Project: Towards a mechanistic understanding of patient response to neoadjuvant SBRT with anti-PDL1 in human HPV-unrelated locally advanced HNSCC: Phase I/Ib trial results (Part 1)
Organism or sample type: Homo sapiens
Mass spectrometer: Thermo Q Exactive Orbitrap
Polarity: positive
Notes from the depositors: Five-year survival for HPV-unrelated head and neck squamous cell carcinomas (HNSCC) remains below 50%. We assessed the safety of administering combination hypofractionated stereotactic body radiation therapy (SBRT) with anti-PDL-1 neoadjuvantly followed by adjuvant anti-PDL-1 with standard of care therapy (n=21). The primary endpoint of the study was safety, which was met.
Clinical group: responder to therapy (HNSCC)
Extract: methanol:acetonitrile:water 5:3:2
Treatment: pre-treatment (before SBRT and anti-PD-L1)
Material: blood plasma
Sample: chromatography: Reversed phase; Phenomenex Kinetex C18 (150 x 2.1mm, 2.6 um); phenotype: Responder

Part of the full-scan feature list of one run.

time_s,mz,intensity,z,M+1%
40,310.976,9.2e5,1,21
40,84.045,8.3e5,-,-
40,126.022,7.5e5,-,-
40,148.043,7.1e5,-,-
40,154.084,6.2e5,-,-
40,217.104,6.1e5,-,-
40,241.031,5.9e5,-,-
40,205.097,4.3e5,-,-
40,153.066,4.1e5,-,-
40,210.050,4.1e5,-,-
40,332.958,4.0e5,-,-
40,182.985,3.5e5,-,-
40,745.871,1.6e6,1,21
40,124.938,4.1e5,-,-
40,110.020,4.1e5,-,-
41,142.948,9.6e6,-,-
41,164.930,5.8e6,-,-
41,76.040,1.2e6,-,-
41,222.888,9.2e5,-,-
41,323.011,9.2e5,-,-
41,731.855,7.3e5,1,20
41,138.906,5.0e5,-,-
41,756.717,4.4e5,-,-
41,284.889,4.3e5,-,-
41,631.803,1.1e7,1,12
41,699.865,2.8e6,1,18
41,262.907,2.3e6,-,-
41,729.839,1.5e6,-,-
41,727.835,8.0e5,1,18
41,88.076,4.9e5,-,-
41,183.975,4.2e5,-,-
41,360.967,3.9e5,1,15
41,74.061,4.6e6,-,-
41,614.776,1.8e6,1,13
41,382.865,5.1e5,-,-
41,646.802,4.5e5,1,13
42,673.850,5.4e5,1,16
42,659.834,1.1e7,1,15
42,371.101,9.2e5,1,30
42,240.925,6.7e5,-,-
43,98.985,1.2e7,-,-
43,140.011,2.9e6,1,2
43,79.022,1.8e6,-,-
43,131.010,4.9e5,-,-
43,120.966,4.2e5,-,-
44,146.027,3.7e5,-,-
44,201.984,3.5e5,-,-
44,113.060,7.3e5,-,-
44,148.043,5.3e5,-,-
45,123.055,5.5e5,1,9
47,236.998,7.8e5,1,7
48,242.982,1.7e6,1,6
48,281.922,1.0e6,-,-
48,335.977,5.0e5,1,9
48,238.092,4.7e5,-,-
48,322.949,3.9e5,-,-
48,291.951,3.5e5,-,-
48,219.966,4.2e5,-,-
49,473.949,6.9e5,1,17
49,437.972,7.1e6,-,-
49,393.982,1.5e6,1,14
49,435.977,4.9e5,1,18
50,215.016,5.0e7,1,7
50,182.081,2.7e6,-,-
50,230.990,2.0e6,1,7
50,127.039,1.7e6,1,7
50,438.979,1.4e6,-,-
50,409.019,1.2e6,-,-
50,293.097,1.0e6,1,12
50,128.071,7.7e5,-,-
50,165.055,7.0e5,1,11
50,143.034,4.5e5,1,10
50,210.060,8.9e7,1,7
50,193.034,3.1e7,1,7
50,129.018,2.5e7,1,5
50,147.029,2.1e7,1,6
50,175.024,1.8e7,1,7
50,139.002,1.1e7,-,-
50,111.008,6.2e6,1,5
50,157.013,6.1e6,-,-
50,145.049,1.9e6,-,-
50,407.043,1.9e6,1,17
50,402.087,1.8e6,1,13
50,308.021,1.0e6,2,27
50,68.998,9.8e5,-,-
50,615.034,6.8e5,1,23
50,628.194,4.7e5,-,-
51,86.097,6.3e6,1,6
51,133.105,1.2e6,-,-
51,87.008,4.8e5,-,-
51,98.985,4.0e5,-,-
52,132.102,1.9e7,1,0
52,212.008,8.7e5,2,15
52,140.006,7.4e5,1,13
52,324.128,5.2e5,1,14
52,158.016,4.4e5,1,18
52,124.039,3.8e5,-,-
53,389.111,5.0e5,-,-
53,123.055,4.6e5,-,-
56,659.834,8.3e6,1,15
